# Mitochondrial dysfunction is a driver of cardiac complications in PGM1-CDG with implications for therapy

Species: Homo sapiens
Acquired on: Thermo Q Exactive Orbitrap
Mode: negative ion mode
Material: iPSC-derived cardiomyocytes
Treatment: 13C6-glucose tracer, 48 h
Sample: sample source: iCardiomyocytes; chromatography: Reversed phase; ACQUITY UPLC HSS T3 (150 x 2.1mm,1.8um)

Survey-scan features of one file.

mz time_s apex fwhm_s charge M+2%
156.139 1381 8.4e5 16 - -
288.145 1381 5.1e5 15 - -
212.123 1382 7.7e5 6 - -
365.117 1382 1.3e6 13 - -
385.306 1382 1.0e6 21 1 -
422.302 1382 5.6e5 12 - -
471.271 1382 4.9e5 12 - -
116.929 1383 1.1e7 29 - -
170.119 1383 3.7e6 28 1 -
441.297 1383 1.5e6 14 1 -
375.278 1383 6.7e5 20 - -
130.944 1384 1.7e7 7 - -
455.276 1384 3.7e6 9 1 -
157.106 1384 1.1e6 17 - -
287.197 1384 7.5e5 22 - -
427.318 1384 6.7e5 20 - -
73.030 1384 1.2e7 5 1 -
425.265 1384 8.2e6 9 1 3
552.439 1384 3.5e6 11 1 6
371.254 1384 8.8e5 14 1 -
447.248 1384 6.5e5 5 - -
441.261 1384 6.3e5 10 - -
340.304 1384 5.4e5 18 - -
566.418 1384 5.3e5 14 - -
213.126 1384 5.1e5 10 - -
294.132 1385 4.2e6 13 1 -
422.203 1385 2.1e6 13 1 8
511.339 1385 1.8e6 11 1 -
168.139 1385 6.5e5 16 - -
399.322 1385 1.2e7 22 1 -
212.075 1386 1.6e7 57 - -
339.301 1386 2.5e6 20 - -
546.228 1388 1.6e6 9 1 -
685.200 1388 6.3e5 5 1 -
667.190 1388 4.9e6 6 1 9
289.101 1388 4.7e6 10 1 5
689.172 1388 9.2e5 10 1 -
433.017 1389 3.3e6 10 1 -
415.094 1389 1.1e6 11 1 -
147.030 1389 7.9e5 29 - -
285.182 1389 8.5e5 31 - -
127.077 1390 8.6e6 20 1 -
165.056 1390 5.2e5 14 - -
128.108 1392 9.3e6 3 - -
238.145 1392 3.2e6 22 1 -
286.129 1392 5.5e5 34 - -
353.280 1392 8.5e6 22 - -
209.106 1392 8.9e5 17 - -
244.119 1392 7.1e5 22 - -
116.929 1393 1.2e7 33 - -
220.134 1393 6.0e5 15 - -
298.165 1393 1.7e6 18 - -
439.281 1394 5.1e6 9 1 4
354.283 1394 1.8e6 21 1 -
567.458 1394 8.2e5 9 - -
353.048 1394 1.2e7 10 1 4
687.147 1394 4.9e5 5 - -
426.133 1395 2.8e6 9 1 -
580.434 1395 9.0e5 10 1 -
456.316 1395 5.5e5 17 - -
201.113 1396 2.5e6 14 1 -
566.455 1396 2.3e6 9 - -
469.292 1396 1.6e6 15 - -
560.244 1396 1.3e6 7 1 -
354.064 1396 9.0e5 9 - -
497.323 1396 6.0e5 16 - -
97.030 1396 5.7e5 15 - -
436.219 1396 3.7e6 16 1 7
385.270 1396 2.4e6 14 - -
227.142 1396 2.1e6 14 1 22
465.297 1396 7.7e5 11 - -
386.254 1396 6.6e5 14 - -
461.263 1396 5.6e5 13 - -
582.226 1396 5.4e5 7 - -
308.147 1397 7.2e6 15 1 -
390.150 1397 5.5e5 16 - -
507.345 1397 5.5e5 14 - -
326.069 1397 5.1e5 11 - -
388.270 1397 5.1e5 14 - -
255.143 1397 3.4e6 14 - -
475.279 1397 1.5e6 13 - -
322.132 1397 9.4e5 15 - -
248.165 1397 5.0e5 21 - -
226.151 1398 3.2e6 9 1 8
192.139 1398 9.6e5 42 - -
439.318 1398 8.1e5 15 - -
226.134 1398 5.6e5 8 - -
226.140 1398 3.2e6 10 - -
271.247 1398 1.1e6 14 - -
328.249 1398 1.0e6 17 - -
226.135 1398 1.0e6 6 - -
282.134 1398 8.8e5 14 - -
270.134 1399 2.5e6 14 - -
386.273 1399 5.1e5 15 - -
270.243 1400 6.0e6 17 - -
525.355 1401 2.4e6 13 1 -
481.292 1401 2.0e6 13 1 -
210.114 1401 7.4e5 50 - -
300.145 1402 6.3e5 54 - -
513.319 1402 4.8e5 17 - -
